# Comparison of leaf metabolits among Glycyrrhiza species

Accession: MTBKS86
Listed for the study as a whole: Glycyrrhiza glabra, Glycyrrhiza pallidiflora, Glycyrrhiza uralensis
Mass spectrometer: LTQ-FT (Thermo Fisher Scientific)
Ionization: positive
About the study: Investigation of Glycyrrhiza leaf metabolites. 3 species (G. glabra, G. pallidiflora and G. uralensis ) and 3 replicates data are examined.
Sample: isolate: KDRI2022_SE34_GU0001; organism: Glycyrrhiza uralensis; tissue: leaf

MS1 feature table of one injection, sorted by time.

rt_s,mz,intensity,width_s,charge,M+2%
585,380.032,3.1e4,32,1,-
585,499.200,2.6e4,6,-,-
585,261.090,1.6e4,11,-,-
585,469.087,1.6e4,6,-,-
587,379.039,1.6e4,54,-,-
590,309.998,2.9e4,9,1,37
596,205.080,1.9e4,12,-,-
597,205.082,4.9e4,10,-,-
597,205.079,2.3e4,9,-,-
597,379.039,1.6e4,12,-,-
603,235.181,5.0e4,6,-,-
607,349.111,3.7e4,17,-,-
607,344.155,3.5e4,17,1,-
609,309.998,2.5e4,10,-,-
613,380.032,3.1e4,27,-,-
613,469.354,1.5e4,27,-,-
615,235.181,4.8e4,6,-,-
617,308.001,3.0e4,6,-,-
618,309.999,2.6e4,11,1,35
621,271.188,1.5e4,42,-,-
632,380.032,3.0e4,23,1,-
638,377.042,1.7e4,21,-,-
639,235.181,5.3e4,6,-,-
641,380.032,3.0e4,6,-,-
645,309.998,2.3e4,6,-,-
648,380.032,2.9e4,6,-,-
656,379.039,1.6e4,15,-,-
662,380.032,2.9e4,14,-,-
674,235.181,6.2e4,123,-,-
674,379.039,1.5e4,17,-,-
674,271.188,1.5e4,12,-,-
676,380.032,3.4e4,17,1,-
677,377.042,2.0e4,16,-,-
686,380.032,2.8e4,9,-,-
692,235.181,4.4e4,6,1,-
698,380.032,3.2e4,15,1,-
698,271.188,1.5e4,14,-,-
707,235.181,5.6e4,6,-,-
707,377.041,2.0e4,6,-,-
707,379.039,1.7e4,30,-,-
710,609.272,2.5e4,206,-,-
710,275.110,1.7e4,7,-,-
712,380.032,2.8e4,9,1,-
716,331.100,2.2e4,12,1,-
729,349.111,1.8e4,12,-,-
732,309.998,2.6e4,9,1,-
734,380.032,3.1e4,15,1,14
734,379.039,1.6e4,15,-,-
735,377.042,2.3e4,10,-,-
735,469.354,1.7e4,114,-,-
738,235.181,4.9e4,6,-,-
743,377.042,2.2e4,23,-,-
743,379.039,1.6e4,9,-,-
749,380.032,3.6e4,18,-,-
749,532.187,1.7e4,20,1,-
752,379.039,1.5e4,14,1,-
758,309.998,2.8e4,15,-,-
761,379.038,1.7e4,6,-,-
762,704.225,2.5e4,29,1,-
765,709.180,3.4e4,23,-,-
771,379.039,1.6e4,17,-,-
776,664.230,1.7e4,37,1,-
785,380.032,3.4e4,18,-,-
786,235.181,5.2e4,6,1,-
792,379.039,1.9e4,13,-,-
794,235.181,6.2e4,97,-,-
794,309.998,3.5e4,15,-,-
794,377.042,2.4e4,42,-,-
795,671.201,2.8e4,9,1,-
795,666.245,2.2e4,9,1,-
795,649.219,1.8e4,9,1,-
803,235.181,5.7e4,6,1,-
804,377.042,2.5e4,9,-,-
806,379.039,1.7e4,26,-,-
810,321.600,1.5e4,9,-,-
812,321.099,8.8e4,9,2,-
812,275.110,3.2e4,11,1,-
813,321.092,2.1e4,9,2,-
813,663.173,1.9e4,11,1,-
813,641.164,1.8e4,9,1,-
815,284.099,4.9e4,9,-,-
817,308.001,3.4e4,6,-,-
817,377.042,2.3e4,12,-,-
824,363.126,2.4e4,9,-,-
824,379.039,1.7e4,9,-,-
827,383.145,1.7e4,10,-,-
830,235.181,4.8e4,6,-,-
834,377.042,2.3e4,21,-,-
848,377.042,2.4e4,6,-,-
848,348.129,1.6e4,7,1,-
849,235.181,6.4e4,58,-,-
851,379.039,1.8e4,24,1,-
852,235.181,6.6e4,6,1,-
852,380.032,3.6e4,39,-,-
852,376.029,2.8e4,239,-,-
852,353.084,1.6e4,10,-,-
858,380.032,3.3e4,12,-,-
863,379.039,1.7e4,12,-,-
864,801.229,1.7e4,70,1,-
869,377.042,2.1e4,15,-,-
